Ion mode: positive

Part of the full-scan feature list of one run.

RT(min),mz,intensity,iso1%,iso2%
12.48,109.019,4.1e0,-,-
12.48,119.956,3.0e0,-,-
12.49,517.381,1.2e1,-,-
12.49,142.961,6.3e0,-,-
12.49,451.380,6.1e0,-,-
12.49,110.516,4.1e0,-,-
12.51,130.973,1.1e1,-,-
12.51,101.510,1.0e1,-,-
12.51,548.365,3.0e0,-,-
12.52,140.951,1.3e1,-,-
12.52,201.975,3.0e0,-,-
12.52,556.447,2.1e1,-,-
12.52,125.967,1.2e1,-,-
12.52,144.987,1.2e1,-,-
12.52,146.977,7.1e0,-,-
12.52,236.927,5.1e0,-,-
12.52,153.995,5.1e0,-,-
12.52,183.952,4.1e0,-,-
12.52,109.019,4.1e0,-,-
12.53,137.965,1.1e1,-,-
12.53,110.973,3.0e0,-,-
12.54,242.895,7.8e0,-,-
12.54,482.393,6.1e0,-,-
12.54,102.503,6.1e0,-,-
12.54,108.021,4.1e0,-,-
12.55,154.970,2.1e1,-,-
12.55,259.889,5.1e0,-,-
12.56,142.992,1.3e1,-,-
12.56,363.317,4.1e0,-,-
12.57,429.309,1.9e1,-,-
12.57,468.385,1.8e1,-,-
12.57,358.806,5.1e0,-,-
12.57,113.510,4.1e0,-,-
12.57,150.024,3.0e0,-,-
12.58,115.964,2.2e1,-,-
12.58,101.508,1.1e1,-,-
12.58,451.366,1.0e1,-,-
12.58,102.128,6.1e0,-,-
12.59,109.517,6.1e0,-,-
12.59,130.008,5.1e0,-,-
12.60,144.986,1.2e1,-,-
12.60,114.016,7.1e0,-,-
12.60,407.331,6.1e0,-,-
12.61,149.025,2.7e1,-,-
12.61,163.988,7.1e0,-,-
12.61,247.876,5.1e0,-,-
12.63,473.347,2.4e1,-,-
12.63,149.952,7.2e0,-,-
12.63,366.372,5.1e0,-,-
12.63,244.883,4.1e0,-,-
12.63,517.379,1.7e1,-,-
12.63,140.953,1.7e1,-,-
12.63,169.985,7.1e0,-,-
12.63,114.965,4.2e0,-,-
12.64,429.327,2.5e1,-,-
12.64,112.516,2.1e1,-,-
12.64,165.983,1.6e1,-,-
12.64,117.960,1.1e1,-,-
12.64,163.995,7.1e0,-,-
12.65,523.356,1.5e1,-,-
12.65,556.435,1.5e1,-,-
12.65,116.971,3.0e0,-,-
12.67,124.968,1.1e1,-,-
12.67,101.971,5.1e0,-,-
12.68,110.521,6.3e0,-,-
12.68,179.997,5.1e0,-,-
12.68,112.320,3.0e0,-,-
12.69,153.968,9.1e0,-,-
12.69,160.973,4.1e0,-,-
12.71,149.953,6.6e0,-,-
12.72,113.966,3.6e1,-,-
12.73,509.291,1.4e1,-,-
12.73,137.963,1.2e1,-,-
12.73,588.370,3.0e0,-,-
12.73,163.990,7.1e0,-,-
12.74,149.029,1.6e1,-,-
12.74,142.989,1.1e1,-,-
12.74,101.009,1.0e1,-,-
12.75,223.992,2.5e1,-,-
12.75,142.956,5.1e0,-,-
12.75,181.992,4.1e0,-,-
12.76,429.322,3.8e1,-,-
12.76,495.382,8.1e0,-,-
12.76,109.521,6.1e0,-,-
12.77,112.519,2.7e1,-,-
12.77,114.015,8.9e0,-,-
12.77,265.889,6.1e0,-,-
12.78,438.386,1.0e1,-,-
12.79,101.072,1.4e1,-,-
12.79,241.888,2.5e1,-,-
12.79,101.504,7.1e0,-,-
12.79,341.276,5.1e0,-,-
12.79,126.967,4.1e0,-,-
12.80,340.359,2.1e1,-,-
12.80,509.285,1.2e1,-,-
12.80,125.965,1.1e1,-,-
12.80,131.536,3.2e0,-,-
12.80,130.020,3.0e0,-,-
12.81,512.421,1.4e1,-,-
12.81,124.965,7.1e0,-,-
12.81,286.912,6.1e0,-,-
12.82,130.963,1.2e1,-,-
12.83,407.334,1.9e1,-,-
12.83,259.885,3.0e0,-,-
12.84,241.885,2.8e1,-,-
12.84,424.368,1.5e1,-,-
12.84,114.070,3.0e0,-,-
12.84,101.963,5.1e0,-,-
12.84,622.772,3.0e0,-,-
12.84,465.791,3.0e0,-,-
12.85,102.509,6.1e0,-,-
12.85,190.982,3.0e0,-,-
12.86,112.320,6.1e0,-,-
12.87,165.986,2.1e1,-,-
12.87,159.966,1.2e1,-,-
12.87,101.509,1.0e1,-,-
12.88,113.017,3.5e1,-,-
12.88,258.890,1.2e1,-,-
12.89,243.886,2.6e1,-,-
12.89,163.990,7.1e0,-,-
12.89,146.975,7.0e0,-,-
12.90,154.972,2.4e1,-,-
12.90,125.963,1.1e1,-,-
12.90,113.519,5.1e0,-,-
12.90,112.969,9.1e0,-,-
12.90,124.962,9.0e0,-,-
12.90,658.522,7.1e0,-,-
12.92,146.991,5.1e0,-,-
12.92,250.876,3.0e0,-,-
12.94,385.299,2.2e1,-,-
12.94,144.983,1.2e1,-,-
12.94,137.964,1.0e1,-,-
12.95,140.993,2.8e1,-,-
12.95,424.362,1.1e1,-,-
12.95,319.280,7.6e0,-,-
12.96,100.013,2.1e1,-,-
12.96,295.897,9.1e0,-,-
12.96,110.525,6.1e0,-,-
12.96,531.298,4.1e0,-,-
12.97,223.993,2.7e1,-,-
12.97,178.992,1.5e1,-,-
12.97,430.305,1.0e1,-,-
12.97,274.864,8.1e0,-,-
12.97,108.018,4.9e0,-,-
12.97,121.102,4.1e0,-,-
12.99,137.971,1.4e1,-,-
13.00,243.889,2.0e1,-,-
13.00,126.973,5.1e0,-,-
13.01,473.149,5.1e0,-,-
13.01,340.351,1.7e1,-,-
13.01,183.968,1.1e1,-,-
13.02,509.279,1.3e1,-,-
13.02,225.995,6.1e0,-,-
13.03,115.965,2.9e1,-,-
13.03,140.958,1.8e1,-,-
13.03,196.000,6.1e0,-,-
13.03,301.162,5.4e0,-,-
13.04,156.992,1.3e1,-,-
13.04,407.347,5.1e0,-,-
13.05,337.278,3.4e1,-,-
13.05,166.986,9.1e0,-,-
13.05,242.891,8.1e0,-,-
13.06,182.967,4.1e1,-,-
13.06,223.988,3.0e1,-,-
13.06,244.901,5.2e0,-,-
13.06,178.988,5.1e0,-,-
13.06,164.000,5.1e0,-,-
13.06,102.506,3.0e0,-,-
13.07,140.996,3.6e1,-,-
13.07,101.509,1.2e1,-,-
13.08,101.008,1.3e1,-,-
13.08,110.518,1.1e1,-,-
13.08,199.992,4.1e0,-,-
13.09,113.016,2.4e1,-,-
13.09,101.069,1.7e1,-,-
13.09,188.988,5.1e0,-,-
13.09,112.275,3.0e0,-,-
13.10,186.982,4.3e1,-,-
13.10,112.968,1.2e1,-,-
13.10,341.362,4.1e0,-,-
13.10,571.468,4.1e0,-,-
13.10,486.786,3.0e0,-,-
13.11,243.885,3.3e1,-,-
13.11,128.951,1.4e1,-,-
13.11,102.133,6.4e0,-,-
13.11,124.952,3.7e0,-,-
13.12,241.883,3.6e1,-,-
13.12,115.964,2.6e1,-,-
13.12,195.989,1.0e1,-,-
13.12,509.420,6.1e0,-,-
13.12,130.970,1.3e1,-,-
13.12,109.522,5.1e0,-,-
13.13,526.428,1.0e1,-,-
13.13,144.982,9.1e0,-,-
13.14,113.965,3.2e1,-,-
13.14,100.095,5.1e0,-,-
13.15,319.275,5.1e0,-,-
13.16,115.969,2.6e1,-,-
13.16,101.077,1.5e1,-,-
13.17,286.922,6.1e0,-,-
13.17,256.917,1.5e1,-,-
13.17,509.282,6.1e0,-,-
13.18,241.888,3.5e1,-,-
13.18,157.996,1.1e1,-,-
13.18,108.966,8.1e0,-,-
13.18,102.128,7.1e0,-,-
13.18,663.090,5.1e0,-,-
13.19,140.995,3.7e1,-,-
13.19,154.970,2.4e1,-,-
13.19,487.354,1.0e1,-,-
13.19,258.896,8.6e0,-,-
13.19,196.001,5.1e0,-,-
13.20,141.984,3.2e1,-,-
13.20,142.993,1.9e1,-,-
13.20,114.013,1.1e1,-,-
13.21,100.961,8.1e0,-,-
13.22,483.269,3.2e1,-,-
13.22,165.991,1.9e1,-,-
13.22,537.193,1.6e1,-,-
13.23,128.955,1.4e1,-,-
13.23,149.996,8.1e0,-,-
13.23,141.958,3.0e1,-,-
13.23,256.922,1.3e1,-,-
13.23,536.176,1.2e1,-,-
13.24,101.508,1.0e1,-,-
13.25,448.264,1.0e1,-,-
13.27,165.985,1.9e1,-,-
13.27,578.193,1.2e1,-,-
13.27,100.091,3.0e0,-,-
13.28,241.883,3.3e1,-,-
13.28,102.511,4.1e0,-,-
13.30,505.254,3.1e1,-,-
13.30,125.971,1.3e1,-,-
13.30,138.974,1.0e1,-,-
13.30,467.268,5.1e0,-,-
13.30,488.382,4.1e0,-,-
13.31,290.608,2.4e1,-,-
13.31,484.295,1.1e1,-,-
13.31,160.978,1.0e1,-,-
13.31,686.120,5.1e0,-,-
13.32,163.990,9.1e0,-,-
13.32,102.126,7.1e0,-,-
13.33,140.995,4.2e1,-,-
13.33,537.189,2.3e1,-,-
13.33,443.343,7.1e0,-,-
13.33,161.969,5.4e0,-,-
13.34,126.970,8.0e0,-,-
13.34,165.989,2.2e1,-,-
13.34,245.884,1.6e1,-,-
13.34,337.275,1.3e1,-,-
13.35,483.276,3.7e1,-,-
13.35,113.965,2.8e1,-,-
13.36,144.987,1.4e1,-,-
13.36,304.982,1.2e1,-,-
13.36,112.973,1.0e1,-,-
13.37,140.999,3.5e1,-,-
13.37,466.269,2.1e1,-,-
13.37,101.509,1.2e1,-,-
13.38,142.992,1.8e1,-,-
13.38,289.612,4.1e0,-,-
13.39,137.964,1.6e1,-,-
13.39,338.267,4.1e0,-,-
13.40,241.889,3.5e1,-,-
13.40,443.336,1.1e1,-,-
13.41,115.965,2.9e1,-,-
13.41,291.615,1.1e1,-,-
13.41,161.975,4.4e0,-,-
13.42,537.199,2.2e1,-,-
13.42,337.279,1.5e1,-,-
13.43,312.268,4.0e1,-,-
13.43,505.257,3.0e1,-,-
13.43,338.267,4.1e0,-,-
13.45,186.978,4.1e1,-,-
13.45,140.994,3.3e1,-,-
13.45,578.176,9.1e0,-,-
13.45,125.969,6.1e0,-,-
13.45,139.472,6.1e0,-,-
13.45,128.952,1.6e1,-,-
13.46,100.013,1.6e1,-,-
13.46,167.991,9.6e0,-,-
13.46,417.222,7.1e0,-,-
13.47,114.016,1.3e1,-,-
13.48,159.974,7.1e0,-,-
13.49,245.886,1.6e1,-,-
13.49,101.509,1.2e1,-,-
13.49,271.087,8.6e0,-,-
13.50,243.885,3.3e1,-,-
13.50,295.903,7.1e0,-,-
13.50,140.996,4.2e1,-,-
13.50,128.956,9.1e0,-,-
13.50,272.896,8.1e0,-,-
13.51,145.961,2.3e1,-,-
13.51,117.960,1.6e1,-,-
13.51,834.625,4.1e0,-,-
13.53,282.918,8.7e0,-,-
13.53,488.325,8.0e0,-,-
13.53,185.983,5.1e0,-,-
13.54,154.969,2.9e1,-,-
13.54,506.253,1.0e1,-,-
13.55,243.890,3.6e1,-,-
13.55,163.995,8.1e0,-,-
13.55,296.889,3.0e0,-,-
13.56,290.611,1.7e1,-,-
13.56,128.950,1.3e1,-,-
13.56,130.970,8.1e0,-,-
13.56,466.433,7.2e0,-,-
13.56,399.321,7.1e0,-,-
13.56,144.984,1.6e1,-,-
13.56,302.988,1.5e1,-,-
13.56,110.518,6.1e0,-,-
13.56,422.369,4.5e0,-,-
13.57,541.192,1.8e1,-,-
13.58,112.518,3.6e1,-,-
13.58,337.281,9.1e0,-,-
13.59,153.974,5.1e0,-,-
13.60,144.988,1.6e1,-,-
13.61,223.987,3.0e1,-,-
13.61,243.886,2.6e1,-,-
13.61,284.912,1.7e1,-,-
13.61,578.205,8.1e0,-,-
13.62,540.186,1.2e1,-,-
13.62,313.902,9.1e0,-,-
13.64,312.265,3.5e1,-,-
13.64,482.422,8.1e0,-,-
13.64,267.891,7.0e0,-,-
13.65,241.890,3.3e1,-,-
13.65,628.506,5.1e0,-,-
13.67,746.591,6.1e0,-,-
13.67,182.971,3.2e1,-,-
13.67,290.609,1.9e1,-,-
13.68,101.511,1.4e1,-,-
13.69,101.074,1.3e1,-,-
13.70,399.314,7.9e0,-,-
13.71,155.969,5.1e0,-,-
13.72,312.261,3.6e1,-,-
13.72,302.980,1.7e1,-,-
13.72,153.963,9.1e0,-,-
13.72,101.507,1.0e1,-,-
13.72,102.509,4.1e0,-,-
13.72,182.193,3.0e0,-,-
13.73,115.967,3.2e1,-,-
13.74,165.987,2.2e1,-,-
13.74,286.906,1.1e1,-,-
13.74,113.516,9.1e0,-,-
13.74,658.524,9.1e0,-,-
13.74,124.955,8.0e0,-,-
13.75,182.967,3.8e1,-,-
13.75,245.886,1.6e1,-,-
13.76,746.578,1.1e1,-,-
13.76,578.190,9.1e0,-,-
13.76,108.022,5.1e0,-,-
13.77,241.888,3.2e1,-,-
13.77,100.013,2.3e1,-,-
13.77,154.965,1.9e1,-,-
13.77,282.911,1.0e1,-,-
13.77,271.091,6.1e0,-,-
13.77,465.262,4.3e1,-,-
13.77,101.071,2.1e1,-,-
13.78,137.966,1.1e1,-,-
13.78,125.968,9.1e0,-,-
13.78,181.989,5.1e0,-,-
13.80,102.508,6.1e0,-,-
13.81,223.991,3.5e1,-,-
13.81,790.601,1.7e1,-,-
13.81,658.505,1.2e1,-,-
13.81,702.545,1.0e1,-,-
13.81,101.006,9.2e0,-,-
13.81,548.539,4.1e0,-,-
13.82,110.021,2.9e1,-,-
13.83,182.967,4.3e1,-,-
13.83,112.517,2.9e1,-,-
13.83,377.316,7.1e0,-,-
13.83,113.510,7.1e0,-,-
13.83,144.983,1.1e1,-,-
13.83,156.998,9.8e0,-,-
13.83,286.912,8.1e0,-,-
13.84,245.886,2.0e1,-,-
13.84,114.018,5.1e0,-,-
13.85,284.914,2.2e1,-,-
13.85,102.130,1.2e1,-,-
13.86,250.873,4.1e0,-,-
13.87,101.012,1.3e1,-,-
13.88,110.018,2.8e1,-,-
13.88,141.987,3.2e1,-,-
13.88,751.524,1.1e1,-,-
13.88,385.312,9.1e0,-,-
13.88,113.517,6.1e0,-,-
13.90,185.993,1.1e1,-,-
13.91,145.957,3.0e1,-,-
13.91,114.012,8.9e0,-,-
13.92,100.012,1.9e1,-,-
13.93,154.970,1.7e1,-,-
13.93,140.955,1.5e1,-,-
13.93,138.973,1.2e1,-,-
13.93,247.874,5.1e0,-,-
13.94,145.961,3.1e1,-,-
13.94,313.904,1.4e1,-,-
13.94,101.008,1.1e1,-,-
13.94,112.958,1.0e1,-,-
13.95,146.972,6.1e0,-,-
